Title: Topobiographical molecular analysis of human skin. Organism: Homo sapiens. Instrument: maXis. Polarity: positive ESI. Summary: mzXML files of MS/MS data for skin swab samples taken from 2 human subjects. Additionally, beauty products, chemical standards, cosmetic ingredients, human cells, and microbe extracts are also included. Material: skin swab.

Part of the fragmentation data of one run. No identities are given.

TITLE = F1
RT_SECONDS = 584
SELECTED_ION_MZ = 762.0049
| mz | I(rel) |
| --- | --- |
| 277.9269 | 10 |
| 369.7861 | 9 |
| 414.8293 | 9 |
| 727.5067 | 68 |
| 727.6495 | 9 |
| 728.0101 | 100 |
| 728.5111 | 28 |
| 729.0181 | 24 |
| 738.9989 | 18 |
| 757.5386 | 10 |
| 758.4911 | 9 |
| 759.5722 | 16 |
| 760.2552 | 14 |
| 762.0022 | 28 |

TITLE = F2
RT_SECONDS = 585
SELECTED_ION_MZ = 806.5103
| mz | I(rel) |
| --- | --- |
| 117.0921 | 13 |
| 173.1521 | 8 |
| 231.1929 | 11 |
| 722.5511 | 14 |
| 723.5668 | 10 |
| 724.0618 | 10 |
| 725.0291 | 41 |
| 725.5292 | 42 |
| 726.0339 | 9 |
| 727.5066 | 100 |
| 728.0104 | 79 |
| 728.5060 | 40 |
| 803.9815 | 13 |
| 804.5779 | 12 |

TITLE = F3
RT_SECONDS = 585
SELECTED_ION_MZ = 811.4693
| mz | I(rel) |
| --- | --- |
| 173.1485 | 5 |
| 187.1377 | 6 |
| 301.2158 | 5 |
| 337.1125 | 5 |
| 470.8355 | 5 |
| 726.0322 | 6 |
| 727.5046 | 100 |
| 727.6460 | 8 |
| 728.0090 | 76 |
| 728.5076 | 54 |
| 729.0109 | 36 |
| 733.5196 | 7 |
| 770.5080 | 6 |
| 809.6202 | 7 |

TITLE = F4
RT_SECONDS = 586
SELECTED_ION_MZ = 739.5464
| mz | I(rel) |
| --- | --- |
| 115.1107 | 5 |
| 117.0904 | 4 |
| 173.1521 | 11 |
| 728.5529 | 3 |
| 735.4930 | 11 |
| 735.9926 | 20 |
| 736.2836 | 3 |
| 736.4965 | 19 |
| 736.5668 | 100 |
| 736.9998 | 12 |
| 737.0691 | 76 |
| 737.4943 | 5 |
| 737.5694 | 46 |
| 739.5464 | 36 |

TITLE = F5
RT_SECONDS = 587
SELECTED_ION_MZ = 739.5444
| mz | I(rel) |
| --- | --- |
| 115.1126 | 6 |
| 117.0917 | 6 |
| 173.1538 | 7 |
| 714.5443 | 5 |
| 735.4951 | 6 |
| 735.9907 | 21 |
| 736.2877 | 7 |
| 736.4999 | 17 |
| 736.5667 | 73 |
| 737.0047 | 11 |
| 737.0695 | 100 |
| 737.4911 | 7 |
| 737.5688 | 51 |
| 739.5443 | 45 |

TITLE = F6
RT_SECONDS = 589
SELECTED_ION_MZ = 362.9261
| mz | I(rel) |
| --- | --- |
| 105.0313 | 45 |
| 107.9670 | 69 |
| 158.9646 | 36 |
| 163.0731 | 100 |
| 165.0909 | 28 |
| 226.9474 | 19 |
| 237.1170 | 34 |
| 243.1090 | 26 |

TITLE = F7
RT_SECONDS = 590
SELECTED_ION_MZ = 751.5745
| mz | I(rel) |
| --- | --- |
| 115.1098 | 7 |
| 117.0898 | 7 |
| 118.0930 | 6 |
| 173.1574 | 7 |
| 175.1320 | 8 |
| 234.8936 | 6 |
| 422.3384 | 7 |
| 437.8784 | 11 |
| 671.5504 | 7 |
| 741.9802 | 7 |
| 748.1288 | 8 |
| 749.1091 | 7 |
| 749.2223 | 8 |
| 751.5724 | 100 |

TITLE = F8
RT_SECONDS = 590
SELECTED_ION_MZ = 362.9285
| mz | I(rel) |
| --- | --- |
| 105.0327 | 11 |
| 107.9663 | 12 |
| 163.0749 | 100 |
| 164.0774 | 14 |
| 226.9520 | 51 |
| 236.9702 | 13 |
| 243.0957 | 15 |
| 316.1301 | 16 |
| 319.2841 | 14 |
| 343.6958 | 13 |
| 347.2794 | 21 |
| 348.2704 | 13 |

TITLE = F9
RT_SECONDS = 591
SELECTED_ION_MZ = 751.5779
| mz | I(rel) |
| --- | --- |
| 115.1097 | 6 |
| 117.0934 | 6 |
| 173.1526 | 14 |
| 175.1300 | 5 |
| 270.2120 | 5 |
| 291.2162 | 6 |
| 411.8060 | 5 |
| 638.8400 | 5 |
| 743.5518 | 6 |
| 748.5671 | 5 |
| 749.5619 | 8 |
| 749.8080 | 5 |
| 749.8595 | 6 |
| 751.5723 | 100 |

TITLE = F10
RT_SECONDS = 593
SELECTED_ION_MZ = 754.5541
| mz | I(rel) |
| --- | --- |
| 115.1120 | 20 |
| 117.0910 | 10 |
| 173.1523 | 7 |
| 176.1357 | 6 |
| 217.1187 | 6 |
| 231.1953 | 7 |
| 270.2216 | 6 |
| 298.7534 | 6 |
| 430.8958 | 6 |
| 751.5717 | 82 |
| 752.0723 | 100 |
| 752.5744 | 44 |
| 752.7478 | 5 |
| 754.5530 | 47 |

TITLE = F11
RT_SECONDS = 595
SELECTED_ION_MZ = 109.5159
| mz | I(rel) |
| --- | --- |
| 89.0113 | 52 |
| 91.0050 | 55 |
| 98.9580 | 85 |
| 100.0103 | 100 |
| 107.0203 | 67 |
